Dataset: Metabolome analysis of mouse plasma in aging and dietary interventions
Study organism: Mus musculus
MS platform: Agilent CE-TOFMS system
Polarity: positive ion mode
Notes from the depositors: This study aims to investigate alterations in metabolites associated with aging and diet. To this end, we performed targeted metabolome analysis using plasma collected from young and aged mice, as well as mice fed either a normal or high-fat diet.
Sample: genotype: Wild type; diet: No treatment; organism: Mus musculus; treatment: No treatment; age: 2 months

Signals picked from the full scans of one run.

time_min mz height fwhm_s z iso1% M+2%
1.07 377.330 3.3e3 39 - - -
1.07 457.353 2.7e3 9 - - -
1.08 66.503 5.2e3 8 - - -
1.08 66.573 4.9e3 5 - - -
1.09 203.078 2.2e3 38 - - -
1.11 165.063 5.3e3 36 - - -
1.11 117.009 3.0e3 13 - - -
1.14 66.484 5.3e3 6 - - -
1.14 97.203 2.4e3 5 - - -
1.14 67.465 2.2e3 7 - - -
1.14 87.005 2.2e3 23 - - -
1.15 162.991 3.3e3 3 - - -
1.15 135.024 2.9e3 9 - - -
1.15 267.229 2.7e3 36 - - -
1.16 67.167 3.5e3 7 - - -
1.17 129.033 6.8e3 6 - - -
1.17 67.021 3.1e3 3 - - -
1.19 129.029 7.1e3 29 - - -
1.20 64.980 2.9e3 12 - - -
1.20 457.346 2.8e3 10 - - -
1.20 197.224 2.4e3 19 - - -
1.23 66.230 8.2e3 6 - - -
1.24 369.295 4.5e3 6 - - -
1.25 66.427 5.7e3 5 - - -
1.26 151.088 4.1e3 5 - - -
1.26 135.028 3.0e3 38 - - -
1.26 68.073 2.9e3 10 - - -
1.27 66.029 9.0e3 7 - - -
1.28 68.019 4.4e3 30 - - -
1.29 153.031 6.6e3 15 - - -
1.31 66.277 7.8e3 9 - - -
1.31 162.996 3.7e3 5 - - -
1.31 66.959 3.2e3 5 - - -
1.33 66.912 3.4e3 6 - - -
1.36 165.063 5.6e3 29 1 20 -
1.36 68.023 4.2e3 9 - - -
1.36 66.738 4.1e3 11 - - -
1.36 66.780 3.8e3 8 - - -
1.36 64.020 2.9e3 4 - - -
1.37 66.437 5.9e3 9 - - -
1.37 107.069 4.0e3 11 - - -
1.37 67.418 2.4e3 6 - - -
1.39 66.705 4.0e3 6 - - -
1.39 297.239 2.9e3 20 1 23 -
1.39 84.959 2.3e3 18 - - -
1.40 66.465 5.4e3 8 - - -
1.40 377.330 3.3e3 29 - - -
1.40 457.353 2.8e3 17 - - -
1.41 117.007 2.6e3 7 - - -
1.43 66.263 7.5e3 7 - - -
1.43 87.080 3.0e3 27 - - -
1.44 129.033 7.5e3 8 - - -
1.44 162.991 3.4e3 31 - - -
1.46 83.149 2.5e3 21 - - -
1.47 135.023 2.8e3 8 - - -
1.48 116.986 4.6e3 141 - - -
1.54 66.319 6.9e3 6 - - -
1.55 153.035 6.4e3 7 - - -
1.56 68.016 4.0e3 9 - - -
1.56 162.996 3.2e3 7 - - -
1.56 87.078 2.6e3 7 - - -
1.57 153.031 5.9e3 7 - - -
1.59 68.091 2.5e3 5 - - -
1.59 67.494 2.3e3 7 - - -
1.63 457.347 2.6e3 5 - - -
1.64 97.172 5.3e3 57 - - -
1.64 67.162 3.3e3 6 - - -
1.66 67.304 2.7e3 7 - - -
1.67 197.229 2.4e3 14 - - -
1.71 66.625 4.6e3 7 - - -
1.71 117.006 2.6e3 5 - - -
1.71 101.009 2.2e3 4 - - -
1.73 66.945 3.2e3 6 - - -
1.73 267.229 2.3e3 5 - - -
1.75 67.026 3.3e3 5 - - -
1.75 87.080 2.6e3 28 - - -
1.76 66.230 8.6e3 5 - - -
1.77 153.035 6.3e3 11 - - -
1.78 64.956 2.3e3 7 - - -
1.79 67.294 2.7e3 7 - - -
1.80 129.029 7.0e3 22 - - -
1.80 153.031 6.5e3 7 - - -
1.81 93.088 4.7e3 23 - - -
1.81 165.003 3.4e3 15 - - -
1.81 101.009 2.2e3 15 - - -
1.83 66.738 3.9e3 4 - - -
1.83 162.991 3.6e3 5 - - -
1.84 197.224 2.3e3 8 - - -
1.85 369.302 4.8e3 52 - - -
1.86 66.029 8.7e3 7 - - -
1.86 67.403 2.5e3 7 - - -
1.87 377.323 3.3e3 9 - - -
1.88 64.923 2.4e3 7 - - -
1.89 66.629 4.4e3 5 - - -
1.89 297.239 3.0e3 12 1 26 -
1.89 51.106 2.4e3 77 - - -
1.93 67.021 3.5e3 5 - - -
1.93 64.980 2.8e3 7 - - -
1.96 66.502 5.2e3 4 - - -
1.96 107.069 4.2e3 49 - - -
